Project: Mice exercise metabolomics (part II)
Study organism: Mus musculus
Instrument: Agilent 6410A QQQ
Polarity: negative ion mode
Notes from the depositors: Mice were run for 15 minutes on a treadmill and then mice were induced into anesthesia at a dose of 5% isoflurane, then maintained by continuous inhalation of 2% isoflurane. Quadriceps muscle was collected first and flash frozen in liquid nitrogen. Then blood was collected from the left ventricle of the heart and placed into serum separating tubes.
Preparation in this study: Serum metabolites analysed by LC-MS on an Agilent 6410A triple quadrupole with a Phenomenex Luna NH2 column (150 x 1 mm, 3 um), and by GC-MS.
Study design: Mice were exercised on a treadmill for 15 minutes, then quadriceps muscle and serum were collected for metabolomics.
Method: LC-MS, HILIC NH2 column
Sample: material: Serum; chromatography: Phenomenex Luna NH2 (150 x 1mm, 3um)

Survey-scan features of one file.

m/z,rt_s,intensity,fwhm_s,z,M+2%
288.912,43,2.4e3,19,-,-
208.073,48,2.2e3,103,-,-
210.933,50,4.5e3,88,-,-
325.024,50,1.4e3,21,-,-
234.925,53,1.3e3,55,-,-
210.935,59,3.8e3,10,-,-
263.057,63,1.9e3,70,-,-
339.036,67,1.4e3,42,-,-
288.910,69,2.2e3,66,-,-
248.045,79,2.0e3,76,-,-
325.021,80,1.6e3,34,-,-
134.896,81,2.1e3,86,-,-
286.913,86,4.3e3,29,-,-
249.038,89,5.3e3,14,-,-
682.590,95,3.2e3,7,1,-
655.506,95,2.1e3,7,-,-
684.600,95,2.0e3,7,1,24
656.563,95,2.0e3,7,-,-
669.485,95,1.8e3,7,-,-
680.575,95,1.6e3,6,-,-
121.031,95,1.4e3,15,-,-
435.290,96,4.7e3,7,1,38
677.534,96,4.7e3,8,1,-
572.481,96,4.5e3,7,1,50
429.372,96,4.5e3,8,1,-
675.517,96,3.7e3,6,1,-
281.250,96,2.8e3,7,-,-
679.551,96,2.4e3,7,-,-
673.504,96,1.5e3,5,-,-
600.508,96,1.4e3,8,-,-
372.304,97,4.5e3,9,1,43
445.368,97,4.2e3,6,1,-
235.183,97,3.2e3,8,-,-
521.385,97,3.1e3,5,1,-
585.346,97,2.4e3,6,1,-
426.360,97,1.8e3,4,-,-
596.526,97,1.8e3,7,-,-
242.177,98,5.7e3,8,1,-
410.327,98,2.3e3,6,-,-
339.234,98,2.1e3,6,-,-
415.309,99,5.4e3,4,-,-
412.344,99,3.5e3,6,-,-
350.307,99,3.1e3,7,1,-
352.322,99,1.8e3,6,-,-
413.339,99,1.7e3,8,-,-
389.290,100,3.4e3,6,1,-
428.338,100,2.2e3,7,-,-
388.293,100,1.4e3,6,-,-
699.502,100,1.3e3,8,-,-
391.260,100,1.3e3,7,-,-
828.580,101,5.3e3,5,1,-
892.605,101,5.2e3,6,1,78
473.219,101,3.4e3,5,-,-
850.572,101,3.1e3,5,-,-
413.290,101,2.5e3,7,-,-
780.558,101,1.8e3,5,-,-
830.591,102,6.1e3,4,1,61
445.189,102,5.8e3,4,1,-
742.541,102,5.4e3,4,1,-
824.579,102,4.3e3,6,1,-
827.582,102,3.5e3,5,-,-
855.602,102,2.6e3,4,-,-
800.569,102,2.4e3,5,-,-
393.275,102,2.3e3,8,-,-
768.547,102,2.2e3,6,1,-
890.584,102,1.9e3,9,-,-
858.589,102,1.9e3,5,-,-
812.549,102,1.8e3,6,1,-
744.554,102,1.7e3,4,-,-
770.568,102,1.7e3,5,1,-
806.569,102,1.6e3,7,1,-
884.594,102,1.4e3,6,-,-
421.145,103,3.0e3,5,-,-
698.490,103,1.6e3,5,-,-
423.139,103,1.5e3,7,-,-
1059.564,104,1.6e3,6,-,-
630.343,104,1.5e3,11,-,-
459.251,105,3.1e3,18,-,-
576.315,105,2.4e3,14,1,-
1097.645,105,1.6e3,5,-,-
125.003,105,1.6e3,13,-,-
607.357,105,1.5e3,12,-,-
565.335,105,1.5e3,9,-,-
552.328,106,6.5e3,14,-,-
590.304,106,6.0e3,4,-,-
932.600,106,5.8e3,10,1,20
928.569,106,5.3e3,11,1,-
918.585,106,4.9e3,11,1,17
541.338,106,4.7e3,14,-,-
1077.682,106,4.6e3,11,1,59
930.584,106,4.5e3,11,1,-
1073.651,106,4.1e3,12,1,99
566.358,106,3.5e3,15,-,-
946.615,106,3.5e3,9,1,-
479.301,106,3.4e3,12,-,-
942.585,106,2.8e3,12,1,-
518.317,106,2.5e3,12,-,-
628.343,106,2.4e3,17,-,-
956.600,106,2.4e3,11,1,-
461.270,106,2.3e3,16,-,-
